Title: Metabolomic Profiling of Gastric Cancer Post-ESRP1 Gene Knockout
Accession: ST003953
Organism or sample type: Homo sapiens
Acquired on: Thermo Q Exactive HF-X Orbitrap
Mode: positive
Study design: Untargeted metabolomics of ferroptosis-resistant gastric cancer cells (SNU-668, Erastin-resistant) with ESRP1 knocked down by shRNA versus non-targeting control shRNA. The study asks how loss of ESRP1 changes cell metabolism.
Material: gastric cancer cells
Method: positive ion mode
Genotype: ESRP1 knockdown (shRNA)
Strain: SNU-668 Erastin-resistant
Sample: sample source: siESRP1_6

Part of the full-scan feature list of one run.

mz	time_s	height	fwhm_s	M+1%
287.1651	146	1.3e6	2	-
376.1706	146	8.0e5	4	-
490.7118	146	4.4e6	3	53
346.1966	146	1.2e6	3	-
237.1231	146	1.1e6	3	-
359.1029	146	9.9e5	5	-
579.3297	146	9.3e5	3	84
192.1380	146	8.9e5	3	-
189.1232	146	7.2e6	5	8
242.0995	146	3.2e6	3	-
180.0878	146	1.5e6	7	-
95.0494	146	1.4e6	2	-
142.0605	146	1.2e6	4	-
415.2211	146	8.1e5	3	-
176.0738	147	4.2e6	5	-
249.1263	147	1.1e6	4	-
202.1072	147	1.0e6	4	-
86.0969	147	6.3e6	22	-
384.1869	147	4.8e6	3	42
196.0967	147	2.8e6	3	-
233.1494	147	2.4e6	3	17
136.0757	147	1.3e6	8	-
424.1738	147	8.0e5	4	-
224.6311	148	7.8e5	5	-
394.1714	148	9.4e5	5	41
312.1910	149	9.1e5	3	-
360.2122	149	1.2e6	3	-
195.1225	149	8.8e5	9	-
269.1103	149	7.7e5	3	-
201.1232	150	3.4e6	5	-
100.0760	150	2.2e6	16	-
212.0914	150	9.4e5	4	-
217.1047	150	8.8e5	6	-
229.1180	150	8.1e5	5	-
271.1757	150	8.1e5	3	-
243.1336	150	2.0e6	5	-
278.4072	150	1.4e6	6	-
317.1812	150	1.1e6	3	-
82.0656	151	1.4e7	12	-
432.7006	151	4.9e6	3	43
261.1440	151	2.8e6	5	-
310.8579	151	8.2e5	2	-
370.5394	151	7.5e6	5	55
555.3060	151	1.8e6	5	53
364.5359	151	1.5e6	6	-
373.2074	151	1.1e6	4	-
419.7054	152	5.9e6	3	40
384.1141	152	3.2e6	3	-
231.1700	152	2.8e6	3	12
278.1565	152	2.2e6	6	21
361.1709	152	2.1e6	4	23
304.1497	152	1.4e6	4	-
252.0721	152	1.4e6	3	-
349.5166	152	1.2e6	5	53
269.0874	152	8.1e5	47	-
100.0247	152	6.2e6	3	-
123.0404	152	5.3e6	8	-
105.0036	152	3.6e6	16	-
375.6783	152	1.4e6	2	-
118.0864	153	4.2e6	48	-
125.1122	153	3.6e6	18	-
102.0342	153	1.1e6	15	-
110.0089	153	9.1e6	5	-
103.1121	153	6.4e6	13	-
334.2124	153	8.9e5	3	49
346.6767	154	3.2e6	7	38
375.1872	154	1.1e7	3	30
344.1809	154	1.2e6	7	-
408.8814	154	1.0e6	3	75
365.1917	154	1.0e6	3	27
94.0455	154	1.4e7	6	-
276.1801	154	4.0e6	3	15
334.1602	154	8.9e5	6	-
88.0761	155	6.3e6	6	-
246.1444	155	2.4e6	4	14
241.1543	155	1.6e6	13	-
84.0668	155	1.5e6	14	-
102.0919	155	7.4e6	3	-
229.1543	155	6.7e6	11	-
176.0738	155	3.3e6	6	8
330.1673	155	1.5e6	4	29
188.0765	155	1.3e6	10	-
312.1910	155	1.2e6	6	-
82.0143	156	4.8e6	6	-
253.1177	156	1.2e6	4	-
84.0851	156	8.9e5	5	-
160.0817	156	8.7e5	16	-
358.1962	157	1.5e6	4	22
97.9917	157	7.7e5	52	-
146.1175	157	7.3e6	4	8
81.0533	157	1.7e6	59	-
280.1287	157	1.6e6	4	14
89.0714	157	1.0e6	65	-
81.0704	158	2.3e6	46	-
272.2327	158	1.1e6	6	-
125.0380	158	8.7e5	29	-
141.0063	158	8.8e5	31	-
308.6861	158	8.1e5	3	-
338.1339	159	2.1e6	3	17
209.1646	159	1.5e6	5	-
327.8411	159	2.8e6	3	48
337.1500	159	1.0e6	6	-
235.1073	159	8.0e5	4	-
362.1549	159	7.8e5	4	-
85.0846	160	1.1e7	57	-
231.1699	160	1.8e6	5	-
491.2585	160	1.0e6	3	73
94.5459	160	1.9e6	11	-
152.0387	160	1.0e6	25	-
171.0700	160	8.2e5	12	-
130.0651	161	1.1e7	2	12
223.1074	161	3.2e6	4	13
111.0097	161	1.6e6	43	-
330.2015	161	1.3e6	5	-
110.0202	161	8.7e5	4	-
365.1810	161	2.7e6	3	50
84.0952	161	1.6e6	8	-
463.2270	161	1.5e6	3	65
74.5311	161	1.2e6	29	-
149.0477	161	9.0e5	7	-
376.1874	161	8.1e5	3	-
159.0916	162	1.3e7	3	10
132.0808	162	6.9e6	3	11
170.0600	162	5.9e6	3	-
227.0786	162	3.7e6	5	15
273.0714	162	3.7e6	3	19
143.0728	162	3.4e6	3	-
142.0650	162	2.0e6	3	-
115.0544	162	2.0e6	3	-
363.1600	162	1.9e6	3	49
157.0759	162	1.2e6	3	-
409.1860	162	9.7e5	2	-
120.0237	162	9.1e5	55	-
189.0681	162	8.9e5	2	-
239.1486	162	8.6e5	6	-
407.1705	162	8.2e5	2	-
263.0427	162	7.9e5	2	-
105.0035	162	4.1e6	54	-
160.0756	162	2.3e6	3	-
83.0393	162	2.3e6	21	-
94.5465	162	2.1e6	13	-
221.0917	162	2.0e6	3	-
206.0944	162	1.6e6	3	-
101.0255	162	1.2e6	7	-
83.0690	162	1.1e6	35	-
113.0599	162	9.9e5	91	-
169.0457	162	8.9e5	20	-
280.2630	162	8.0e5	9	-
114.0736	163	9.1e6	26	-
83.0380	163	3.9e6	21	-
191.0945	163	9.6e5	7	-
211.0925	163	8.9e5	13	-
84.0118	163	8.6e5	34	-
230.1577	163	8.1e5	9	-
91.0546	163	1.4e7	2	-
148.0508	163	9.1e5	2	-
237.1229	163	8.8e5	2	-
361.1530	163	8.2e5	2	-
136.0617	163	4.8e6	3	-
77.0388	163	1.8e6	4	-
286.0320	164	4.0e6	4	-
102.0467	164	2.8e6	4	-
202.0214	164	1.8e6	5	-
201.0447	164	1.2e7	2	-
202.0355	164	7.5e6	4	-
202.0330	164	7.2e6	4	-
165.0101	164	5.4e6	4	-
155.0389	164	5.2e6	4	-
138.0234	164	3.8e6	3	-
155.0256	164	3.8e6	3	-
156.0736	164	2.7e6	3	-
421.0555	164	2.5e6	3	-
157.0362	164	1.8e6	5	-
185.0178	164	1.7e6	3	-
202.0647	164	1.5e6	3	-
113.0155	164	1.4e6	2	-
268.0217	165	9.1e6	4	19
183.0207	165	3.9e6	4	-
335.1052	165	3.0e6	3	-
182.0365	165	2.9e6	4	-
620.0956	165	2.9e6	3	-
104.0497	165	2.8e6	3	-
156.0024	165	2.5e6	4	-
467.0614	165	2.3e6	2	-
202.0683	165	2.1e6	3	-
101.0392	165	1.9e6	4	-
336.0852	165	1.9e6	5	-
167.0070	165	1.8e6	5	-
303.0531	165	1.6e6	4	-
99.5315	165	1.1e6	17	-
80.1585	165	7.7e5	5	-
222.0290	165	6.5e6	3	-
203.0418	165	4.5e6	4	-
622.0926	165	4.1e6	3	38
309.0482	165	3.2e6	3	-
125.0155	165	3.2e6	4	-
261.1261	165	2.3e6	3	-
389.2022	165	2.3e6	6	-
423.0526	165	2.1e6	3	-
224.0259	165	1.9e6	3	-
